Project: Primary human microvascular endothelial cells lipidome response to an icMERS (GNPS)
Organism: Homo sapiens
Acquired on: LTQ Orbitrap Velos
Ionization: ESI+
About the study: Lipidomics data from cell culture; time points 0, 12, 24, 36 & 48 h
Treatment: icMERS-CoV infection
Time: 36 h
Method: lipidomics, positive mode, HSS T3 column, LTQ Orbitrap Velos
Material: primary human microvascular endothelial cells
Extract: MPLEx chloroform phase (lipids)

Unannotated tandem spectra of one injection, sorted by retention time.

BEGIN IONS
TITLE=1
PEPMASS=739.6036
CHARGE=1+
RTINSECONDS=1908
399.4865 16
504.4429 12
603.8027 11
665.5919 20
679.5885 16
680.5528 25
681.6082 44
721.4986 51
722.5599 31
739.6105 100
END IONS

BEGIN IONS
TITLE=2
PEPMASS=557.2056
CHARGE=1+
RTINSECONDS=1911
183.1767 9
340.0166 7
500.5784 4
501.4567 7
538.4476 5
540.0295 100
549.0934 4
END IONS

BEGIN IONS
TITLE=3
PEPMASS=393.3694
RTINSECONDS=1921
109.0815 16
123.0913 12
149.0847 13
151.1971 13
281.1876 28
335.3224 80
337.3181 13
357.2984 11
375.3366 100
376.2399 78
END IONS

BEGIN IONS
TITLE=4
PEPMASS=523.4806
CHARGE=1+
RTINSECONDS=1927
393.3503 6
435.3819 7
449.4142 8
463.5035 11
465.3973 17
477.5456 14
478.5519 5
487.4706 18
505.4532 100
506.4220 37
END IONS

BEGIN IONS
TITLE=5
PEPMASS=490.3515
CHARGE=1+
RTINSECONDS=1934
233.1524 4
234.1563 5
235.1579 4
252.1671 5
321.1244 8
322.1272 13
377.1862 38
378.1892 100
433.2486 5
434.2517 29
END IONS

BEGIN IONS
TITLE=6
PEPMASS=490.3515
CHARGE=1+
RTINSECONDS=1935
329.1771 3
378.3482 7
433.2497 17
434.2990 84
455.2618 5
473.2799 100
END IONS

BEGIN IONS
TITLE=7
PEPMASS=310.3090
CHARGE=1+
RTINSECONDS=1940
184.2355 5
198.1753 9
212.1901 13
226.2156 14
240.1923 14
254.2669 12
275.2634 52
292.3299 6
293.2988 100
310.3136 55
END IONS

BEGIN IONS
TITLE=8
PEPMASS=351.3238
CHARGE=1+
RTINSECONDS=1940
95.0849 65
97.1006 37
109.1007 87
113.0592 38
123.1164 88
137.1320 100
151.1477 46
183.1374 75
333.3141 58
351.3217 93
END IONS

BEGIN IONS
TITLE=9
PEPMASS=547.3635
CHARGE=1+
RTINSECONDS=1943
419.3079 4
475.3452 6
487.4348 4
489.4776 10
491.2817 16
511.4819 5
528.5372 5
529.4677 49
530.4156 100
END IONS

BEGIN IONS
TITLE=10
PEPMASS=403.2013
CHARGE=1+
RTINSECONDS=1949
291.0630 3
347.1678 100
385.3095 9
END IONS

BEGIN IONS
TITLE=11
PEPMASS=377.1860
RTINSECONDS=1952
123.1258 5
137.0964 3
233.2155 5
251.2871 3
265.1768 8
293.2795 6
321.1678 100
322.2515 5
331.3288 3
359.3301 59
END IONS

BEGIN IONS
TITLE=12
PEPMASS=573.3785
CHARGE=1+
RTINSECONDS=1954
309.3030 5
499.4783 5
514.8439 5
515.5628 12
517.3221 9
531.6129 6
554.7943 8
555.4347 100
556.4099 13
564.2974 5
END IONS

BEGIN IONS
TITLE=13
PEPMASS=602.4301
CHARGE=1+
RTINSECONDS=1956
270.2768 38
515.2330 100
539.6607 7
544.4915 7
546.3369 10
557.4019 29
567.3082 13
584.5331 50
585.5125 54
593.7049 10
END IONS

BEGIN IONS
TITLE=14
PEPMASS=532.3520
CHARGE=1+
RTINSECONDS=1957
292.2011 43
293.2044 51
307.1089 32
308.1110 38
363.1663 50
364.1681 88
378.1902 21
419.1948 31
420.1985 100
513.4214 22
END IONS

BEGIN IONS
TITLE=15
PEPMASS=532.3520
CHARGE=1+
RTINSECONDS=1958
420.3467 7
475.2366 21
476.2946 100
497.1316 5
514.4561 21
515.4430 12
END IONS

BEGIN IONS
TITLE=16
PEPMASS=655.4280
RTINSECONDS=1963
595.6511 5
596.7885 4
597.6385 7
599.4124 6
635.4774 3
636.9866 4
637.8044 23
638.4775 100
END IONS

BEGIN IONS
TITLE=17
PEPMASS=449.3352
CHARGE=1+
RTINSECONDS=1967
151.1194 5
307.2716 5
375.3018 6
389.4438 10
391.3522 13
393.3492 7
403.4475 5
413.4548 11
431.4240 100
432.3806 4
END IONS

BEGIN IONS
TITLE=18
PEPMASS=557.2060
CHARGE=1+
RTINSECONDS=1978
183.1409 16
270.3040 3
339.9589 13
445.2492 4
500.3769 5
501.3143 87
538.4070 8
539.5602 31
540.1730 100
END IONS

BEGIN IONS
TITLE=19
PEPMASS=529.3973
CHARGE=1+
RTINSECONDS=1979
211.0513 4
267.1136 8
361.1546 13
417.2171 100
473.2794 65
END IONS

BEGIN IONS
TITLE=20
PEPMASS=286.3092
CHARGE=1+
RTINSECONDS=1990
177.1616 5
212.2684 3
229.1689 3
230.2746 3
240.2310 5
251.2027 4
268.3159 100
269.2820 41
END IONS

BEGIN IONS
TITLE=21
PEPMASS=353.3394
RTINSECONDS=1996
95.0848 39
97.1006 43
109.1006 100
111.1163 40
121.1007 24
123.1164 53
125.0957 30
149.1319 58
151.1474 39
353.3362 74
END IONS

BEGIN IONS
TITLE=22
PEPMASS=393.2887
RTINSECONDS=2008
113.1223 17
148.9964 44
150.0263 39
151.0727 30
280.1232 44
281.1718 61
335.3286 74
351.3737 15
375.3372 100
376.3284 79
END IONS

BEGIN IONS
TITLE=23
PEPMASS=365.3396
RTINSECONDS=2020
95.0848 17
97.1005 15
109.1006 26
113.0592 21
123.1163 28
137.1319 20
151.1474 18
155.1061 17
347.3293 24
365.3430 100
END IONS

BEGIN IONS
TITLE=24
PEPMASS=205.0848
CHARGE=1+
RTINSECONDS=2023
109.1142 4
135.1680 13
146.9700 3
149.1023 100
187.2410 10
END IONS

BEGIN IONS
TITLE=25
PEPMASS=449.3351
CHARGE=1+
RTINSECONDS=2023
109.0912 6
123.0549 12
375.3902 5
389.4637 6
391.4528 10
393.2155 6
413.3988 8
421.4642 7
431.3772 100
432.1660 7
END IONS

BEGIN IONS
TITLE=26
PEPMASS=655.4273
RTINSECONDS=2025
529.4223 4
543.2513 4
597.6309 7
599.3071 8
636.9288 6
638.2491 100
END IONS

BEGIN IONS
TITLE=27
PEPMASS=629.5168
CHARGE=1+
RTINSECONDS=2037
363.2722 2
431.3349 22
461.3326 3
475.3975 7
487.3968 3
517.3951 42
543.4590 9
614.4961 2
629.5200 100
END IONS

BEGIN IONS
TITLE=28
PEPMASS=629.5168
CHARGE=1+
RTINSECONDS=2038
364.3063 4
431.3410 19
461.3123 5
475.4132 4
487.4120 8
517.3805 100
518.3709 8
543.4712 14
612.4332 4
END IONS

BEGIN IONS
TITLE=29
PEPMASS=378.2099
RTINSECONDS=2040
109.1010 72
114.8750 59
123.1157 96
157.1029 54
162.8451 54
183.8358 67
209.2482 59
334.3021 57
360.3296 100
374.3565 68
END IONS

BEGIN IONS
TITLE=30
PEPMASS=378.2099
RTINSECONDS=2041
95.1303 10
99.0734 17
123.0754 10
252.1177 9
294.2674 11
320.2548 10
322.3334 10
342.3087 9
360.2988 100
361.1999 27
END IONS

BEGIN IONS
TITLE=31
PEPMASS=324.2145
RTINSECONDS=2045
97.1364 12
109.1336 7
135.1614 4
223.0861 5
240.2691 15
265.2096 5
268.3107 16
279.1296 100
289.3002 32
306.2835 29
END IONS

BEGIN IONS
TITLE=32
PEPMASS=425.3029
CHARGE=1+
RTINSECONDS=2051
299.1967 13
313.2621 6
323.2023 8
341.1978 12
365.2350 7
369.2596 100
397.3499 9
406.4486 7
407.3338 57
408.3559 6
END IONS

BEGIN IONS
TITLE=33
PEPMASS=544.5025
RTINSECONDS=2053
140.1834 6
405.3710 46
406.3870 7
431.3535 9
432.3811 100
433.3448 16
488.2883 9
489.3001 16
501.5162 6
527.3876 7
END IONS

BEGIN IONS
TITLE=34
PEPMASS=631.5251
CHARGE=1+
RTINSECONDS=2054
432.3384 7
433.3414 4
475.3971 2
476.4016 7
477.4035 3
518.3993 14
519.4019 15
544.4631 2
545.4658 3
631.5281 100
END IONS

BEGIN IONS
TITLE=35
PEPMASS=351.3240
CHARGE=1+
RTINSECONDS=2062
95.0849 61
97.1005 40
109.1006 84
111.1163 39
123.1164 89
137.1319 100
151.1475 48
183.1373 79
333.3138 63
351.3220 76
END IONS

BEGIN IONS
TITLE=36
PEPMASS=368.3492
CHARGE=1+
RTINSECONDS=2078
282.3392 5
298.3389 20
310.3852 7
340.4017 30
350.4094 100
351.3325 4
END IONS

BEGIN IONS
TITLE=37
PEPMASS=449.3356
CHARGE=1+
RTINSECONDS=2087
123.0752 10
137.0829 5
375.4619 5
389.3109 9
391.3342 7
393.2695 7
403.4893 4
413.4512 9
431.4227 100
432.4488 4
END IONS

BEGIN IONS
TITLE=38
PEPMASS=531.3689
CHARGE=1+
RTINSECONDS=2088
419.3627 6
457.3548 5
473.7140 4
475.3057 100
486.4758 10
489.4772 7
512.7820 5
513.4609 63
514.4748 6
END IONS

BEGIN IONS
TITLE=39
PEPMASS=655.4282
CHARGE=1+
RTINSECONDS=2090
351.2658 4
370.7929 4
529.3707 11
543.4500 53
597.4378 25
599.4142 18
610.7012 6
637.6639 56
638.3451 100
647.0445 6
END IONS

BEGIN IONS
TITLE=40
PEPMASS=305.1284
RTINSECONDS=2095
249.0268 100
287.2084 4
END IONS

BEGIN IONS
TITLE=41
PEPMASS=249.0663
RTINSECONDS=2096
119.1323 9
149.1815 17
151.0964 11
179.1415 21
189.2425 11
191.2438 13
193.2443 18
203.1931 16
207.2576 9
231.2931 100
END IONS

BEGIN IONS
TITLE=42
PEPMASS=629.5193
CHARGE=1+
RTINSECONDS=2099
363.2729 2
431.3353 21
461.3331 3
475.3981 7
487.3975 3
517.3957 41
543.4600 8
614.4973 2
629.5209 100
END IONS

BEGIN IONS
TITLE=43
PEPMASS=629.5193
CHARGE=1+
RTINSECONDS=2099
364.2883 4
431.3588 20
461.3977 5
487.4685 7
517.4359 100
543.5240 15
END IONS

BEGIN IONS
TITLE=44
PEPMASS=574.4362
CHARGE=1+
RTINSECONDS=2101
461.3967 19
462.3861 19
473.3670 31
517.4499 18
518.3579 32
529.4212 78
539.3636 27
555.6738 23
556.5345 100
557.4947 40
END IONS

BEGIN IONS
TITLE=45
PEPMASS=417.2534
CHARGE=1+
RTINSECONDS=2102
305.1293 9
306.1326 20
361.1917 19
362.1949 100
END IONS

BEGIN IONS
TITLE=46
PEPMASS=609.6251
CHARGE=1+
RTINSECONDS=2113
298.2892 15
312.3431 100
355.1034 9
553.3683 9
591.5706 6
592.4872 4
598.1406 5
END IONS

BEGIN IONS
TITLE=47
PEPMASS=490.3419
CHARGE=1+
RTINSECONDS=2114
97.0421 31
100.9987 34
139.8853 30
146.8136 31
147.8976 31
180.9496 31
263.9120 34
296.9341 33
378.2978 100
END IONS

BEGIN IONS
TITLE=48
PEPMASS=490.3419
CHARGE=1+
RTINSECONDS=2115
151.1053 8
329.2387 6
378.2499 8
434.3021 8
455.2667 21
472.4339 30
473.3049 100
473.9710 5
END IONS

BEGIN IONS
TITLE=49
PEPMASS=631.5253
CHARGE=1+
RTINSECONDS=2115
431.3347 3
432.3375 7
433.3407 5
475.3980 2
476.4012 6
477.4041 3
518.3987 13
519.4013 15
545.4662 4
631.5274 100
END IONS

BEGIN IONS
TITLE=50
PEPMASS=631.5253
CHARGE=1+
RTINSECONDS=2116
431.3857 8
432.3716 17
433.4684 8
476.4539 5
488.4836 6
517.4978 21
518.4935 100
519.4287 64
544.5203 12
545.4984 10
END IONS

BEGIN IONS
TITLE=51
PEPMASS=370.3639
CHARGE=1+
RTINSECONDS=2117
167.1600 3
296.3466 4
314.2726 14
323.2839 5
324.3514 4
325.3836 4
334.3239 10
335.3723 18
352.3894 100
353.3585 12
END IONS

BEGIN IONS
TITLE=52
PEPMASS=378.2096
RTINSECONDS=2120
95.0846 100
123.1159 77
124.0824 60
132.0926 61
219.1810 59
306.9990 75
363.2930 62
363.3300 67
364.8431 60
368.7635 61
END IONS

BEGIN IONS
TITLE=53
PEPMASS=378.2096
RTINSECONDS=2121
99.0800 74
109.0668 44
113.0395 48
123.1335 100
149.1802 40
151.1574 37
322.2827 51
350.3616 38
361.3243 76
363.3120 37
END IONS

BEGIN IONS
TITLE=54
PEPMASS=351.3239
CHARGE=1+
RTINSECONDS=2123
95.0849 57
97.1006 41
109.1007 86
123.1164 87
137.1320 100
151.1476 47
179.1788 36
183.1375 63
333.3138 58
351.3216 75
END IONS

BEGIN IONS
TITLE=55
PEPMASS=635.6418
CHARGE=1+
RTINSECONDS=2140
467.1944 11
495.2230 4
523.2589 100
579.3212 47
END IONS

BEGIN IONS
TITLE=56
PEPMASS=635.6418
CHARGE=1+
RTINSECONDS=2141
298.3596 8
338.3384 100
338.9775 3
523.4050 4
579.3646 47
580.4404 9
617.6072 7
618.5861 6
END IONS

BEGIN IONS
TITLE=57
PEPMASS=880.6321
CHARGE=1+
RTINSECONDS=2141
171.1374 5
199.1686 23
227.1997 100
255.2310 25
283.2624 5
END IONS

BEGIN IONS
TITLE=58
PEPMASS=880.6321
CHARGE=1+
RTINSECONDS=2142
199.2006 19
227.1811 100
255.2359 43
283.2256 10
793.5634 5
863.4879 30
END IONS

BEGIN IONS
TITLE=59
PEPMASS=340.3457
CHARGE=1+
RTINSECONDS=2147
227.2249 3
242.2835 4
284.3136 4
303.3524 3
305.3374 47
323.3533 100
324.0183 3
END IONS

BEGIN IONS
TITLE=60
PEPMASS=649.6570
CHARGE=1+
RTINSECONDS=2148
312.3057 100
338.3596 34
339.9390 5
589.5223 4
593.4138 3
631.3973 5
632.4891 5
END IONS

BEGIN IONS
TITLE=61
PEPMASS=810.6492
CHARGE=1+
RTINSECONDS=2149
120.9653 17
184.0727 100
207.9971 34
227.1982 20
339.2879 6
361.1890 23
459.5194 6
499.0248 6
603.5300 6
669.4659 6
END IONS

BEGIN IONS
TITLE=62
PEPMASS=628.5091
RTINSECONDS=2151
364.3583 4
431.3583 22
461.3486 5
475.4566 7
487.4552 8
517.4142 100
518.3581 4
543.4763 16
END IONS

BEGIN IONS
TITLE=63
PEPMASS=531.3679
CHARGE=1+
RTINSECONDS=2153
293.3032 6
325.2342 11
457.4590 8
473.4379 16
474.3390 10
475.2635 50
486.4417 24
495.4774 6
513.3665 100
514.2823 15
END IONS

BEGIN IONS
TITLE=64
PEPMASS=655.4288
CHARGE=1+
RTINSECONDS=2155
501.5343 8
529.4420 8
543.3781 100
579.0117 6
581.5541 10
583.5703 7
597.4811 14
599.3763 29
637.5233 29
638.4744 17
END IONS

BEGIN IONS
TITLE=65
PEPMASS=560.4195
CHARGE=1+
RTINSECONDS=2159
335.0266 10
473.3604 100
476.3106 10
502.5957 13
504.4953 17
515.4894 27
525.2305 13
541.7739 21
542.4998 77
543.4224 49
END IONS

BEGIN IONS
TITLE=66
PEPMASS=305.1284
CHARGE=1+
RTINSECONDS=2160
249.0324 100
287.2499 5
END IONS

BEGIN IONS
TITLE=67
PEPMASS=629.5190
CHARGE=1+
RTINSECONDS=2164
431.3350 29
432.3382 29
475.3977 12
476.4012 11
488.4003 4
517.3956 49
518.3983 65
543.4598 8
544.4633 13
629.5204 100
END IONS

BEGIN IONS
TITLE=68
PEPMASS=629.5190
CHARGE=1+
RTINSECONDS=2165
364.3260 5
431.3872 21
432.3749 16
461.3734 5
487.4345 7
488.4501 7
517.4821 100
518.3867 98
543.4937 13
544.4998 14
END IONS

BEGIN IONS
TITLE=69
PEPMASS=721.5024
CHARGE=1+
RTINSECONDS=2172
94.8925 8
184.0724 100
185.0753 7
495.2666 9
500.0656 7
504.4328 7
551.3266 17
607.5007 7
656.2252 7
661.4736 8
END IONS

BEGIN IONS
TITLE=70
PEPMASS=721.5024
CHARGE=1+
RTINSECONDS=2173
184.0866 42
645.8140 24
647.5264 26
661.5754 70
663.5480 100
665.5084 27
685.4830 23
703.5547 78
704.6283 36
710.2808 27
END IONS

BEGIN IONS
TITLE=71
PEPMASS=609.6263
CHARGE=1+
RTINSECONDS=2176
383.1382 15
423.1686 31
439.2010 65
440.2028 15
479.2320 100
480.2333 21
495.2632 17
497.2406 37
535.2944 44
553.3034 39
END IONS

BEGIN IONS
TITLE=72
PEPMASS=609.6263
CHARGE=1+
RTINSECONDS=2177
281.0849 5
298.3157 18
312.2883 84
355.0662 28
497.2599 6
551.3921 10
553.3192 100
554.3016 30
591.4052 28
592.4326 19
END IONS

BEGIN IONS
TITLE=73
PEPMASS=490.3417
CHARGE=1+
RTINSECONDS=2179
109.1012 4
240.2268 3
321.1243 9
322.1268 13
377.1864 36
378.1894 100
433.2498 5
434.2523 24
END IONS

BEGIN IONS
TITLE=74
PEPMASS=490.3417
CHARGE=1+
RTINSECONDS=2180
377.0614 6
378.1886 9
433.3264 20
434.2527 100
455.4557 3
472.4246 17
473.3485 20
END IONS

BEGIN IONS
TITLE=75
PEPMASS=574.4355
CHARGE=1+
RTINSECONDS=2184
227.1815 77
228.1857 26
255.2095 100
256.1682 31
518.3412 25
519.1023 31
529.3764 38
556.6137 60
557.4048 45
565.3677 47
END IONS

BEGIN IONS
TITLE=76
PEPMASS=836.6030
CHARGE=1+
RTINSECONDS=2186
227.1631 100
255.2878 4
487.3136 4
651.6019 11
818.7722 3
819.6536 23
END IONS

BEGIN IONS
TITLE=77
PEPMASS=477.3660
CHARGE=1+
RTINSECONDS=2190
193.2056 8
293.3419 4
365.3776 4
417.4769 4
420.2892 6
421.4198 20
431.4769 6
441.4810 8
459.4710 100
460.3842 8
END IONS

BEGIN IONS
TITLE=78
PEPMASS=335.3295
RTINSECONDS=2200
109.0848 14
111.1286 12
123.1343 21
139.1399 9
151.1695 10
167.2117 26
191.1317 34
205.2413 9
317.3253 100
335.3254 61
END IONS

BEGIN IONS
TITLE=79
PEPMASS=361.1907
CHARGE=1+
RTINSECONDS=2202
305.1351 100
306.1063 5
END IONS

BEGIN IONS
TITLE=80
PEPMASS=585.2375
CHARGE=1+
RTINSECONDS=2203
211.1498 18
339.9706 11
475.2689 4
529.3917 5
566.7958 6
568.1071 100
END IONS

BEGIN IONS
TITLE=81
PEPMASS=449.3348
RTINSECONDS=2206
123.1325 9
281.2738 5
309.2317 4
389.4133 7
391.4582 8
393.3644 5
403.4081 5
413.4809 18
431.4001 100
432.4351 7
END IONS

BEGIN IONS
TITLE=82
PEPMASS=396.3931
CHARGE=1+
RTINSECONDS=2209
267.3083 8
284.3440 8
298.3250 18
323.3731 26
327.3081 10
340.3965 9
354.4252 46
368.4168 33
378.4058 100
379.3240 20
END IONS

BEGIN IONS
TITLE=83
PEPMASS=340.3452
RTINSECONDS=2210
242.2251 3
270.2978 3
303.3529 4
304.3223 6
305.3518 42
322.3393 12
323.3410 100
END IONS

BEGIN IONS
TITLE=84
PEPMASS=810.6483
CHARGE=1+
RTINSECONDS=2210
120.9654 6
174.9718 4
184.0725 100
207.9972 51
338.3439 4
339.2880 5
361.1909 6
417.2573 6
603.5276 11
625.5140 15
END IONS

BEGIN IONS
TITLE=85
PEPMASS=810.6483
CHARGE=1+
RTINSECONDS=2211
417.2767 13
473.3218 100
625.6802 12
792.8038 3
793.6257 3
END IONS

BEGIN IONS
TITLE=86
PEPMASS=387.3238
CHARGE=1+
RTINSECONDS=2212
135.1165 2
149.0837 2
173.1954 3
201.1565 59
202.1288 3
219.1669 7
331.1903 5
369.3301 22
370.3289 57
387.3194 100
END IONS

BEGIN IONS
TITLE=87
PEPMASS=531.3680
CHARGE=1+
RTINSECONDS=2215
419.3211 10
459.2630 11
471.5504 10
473.4291 31
475.2508 100
485.4714 11
486.4127 24
495.8006 10
513.4598 60
514.4318 16
END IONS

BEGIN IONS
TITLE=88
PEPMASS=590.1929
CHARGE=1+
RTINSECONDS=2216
95.0847 18
133.0849 13
165.0242 12
166.1599 18
222.1421 13
247.2059 17
295.3418 12
317.6961 13
531.4718 25
590.1921 100
END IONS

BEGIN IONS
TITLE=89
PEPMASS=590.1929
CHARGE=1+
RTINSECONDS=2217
477.5494 9
529.4371 13
530.5072 12
531.5483 15
532.4542 16
545.2951 38
553.7990 9
571.6938 32
572.5781 52
573.5098 100
END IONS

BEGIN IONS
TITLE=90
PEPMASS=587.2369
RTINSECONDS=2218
342.1298 6
527.4579 5
529.5525 3
531.4685 4
569.0264 14
570.1868 100
END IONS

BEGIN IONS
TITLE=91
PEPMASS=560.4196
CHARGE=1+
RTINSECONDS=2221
442.4597 9
473.3215 100
476.2691 25
502.5182 12
504.2944 16
515.3067 27
524.4932 13
541.5779 13
542.4623 49
543.3195 29
END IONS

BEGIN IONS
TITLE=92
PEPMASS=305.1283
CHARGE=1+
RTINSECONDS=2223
249.0219 100
287.2230 4
END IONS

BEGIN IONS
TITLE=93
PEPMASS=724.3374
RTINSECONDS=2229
361.3997 30
364.3102 61
630.6526 32
637.5323 37
664.7661 38
666.6734 33
705.9761 29
706.6961 86
707.5797 100
713.1367 30
END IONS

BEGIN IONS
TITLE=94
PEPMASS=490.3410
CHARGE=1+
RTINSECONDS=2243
101.0103 3
109.1003 5
113.1302 4
321.1224 10
322.1251 15
377.1858 42
378.1891 100
415.2271 3
433.2463 5
434.2517 36
END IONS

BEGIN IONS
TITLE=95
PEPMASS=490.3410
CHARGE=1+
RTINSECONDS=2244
378.3073 5
433.2449 17
434.2330 100
472.3831 17
473.4182 9
END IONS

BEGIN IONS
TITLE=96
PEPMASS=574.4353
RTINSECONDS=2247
227.2113 85
228.2161 31
255.2533 100
256.2969 49
518.8237 25
529.3905 11
555.4800 13
556.4865 42
557.5209 27
565.5792 61
END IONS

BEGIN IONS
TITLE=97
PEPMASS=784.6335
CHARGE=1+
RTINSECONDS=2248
120.9652 6
124.9985 4
184.0726 80
207.9975 14
305.1283 15
312.3229 4
361.1911 100
417.2540 32
577.5217 4
END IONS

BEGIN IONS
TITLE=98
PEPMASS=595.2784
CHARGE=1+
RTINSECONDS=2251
227.1955 4
321.9858 26
356.9531 3
507.3797 3
535.5762 3
537.4901 4
539.3130 35
576.6365 7
578.0961 100
END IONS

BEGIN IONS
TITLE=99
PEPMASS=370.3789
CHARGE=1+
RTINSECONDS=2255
296.3484 6
310.3580 6
314.1547 20
324.4007 4
325.3629 9
335.3737 8
342.4146 7
352.3480 100
353.3147 9
370.3793 60
END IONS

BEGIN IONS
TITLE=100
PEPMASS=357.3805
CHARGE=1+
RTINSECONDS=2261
167.1649 10
185.1801 11
283.2224 11
287.3261 12
297.3092 14
299.3102 10
300.3613 11
329.3251 19
339.3169 100
340.3698 18
END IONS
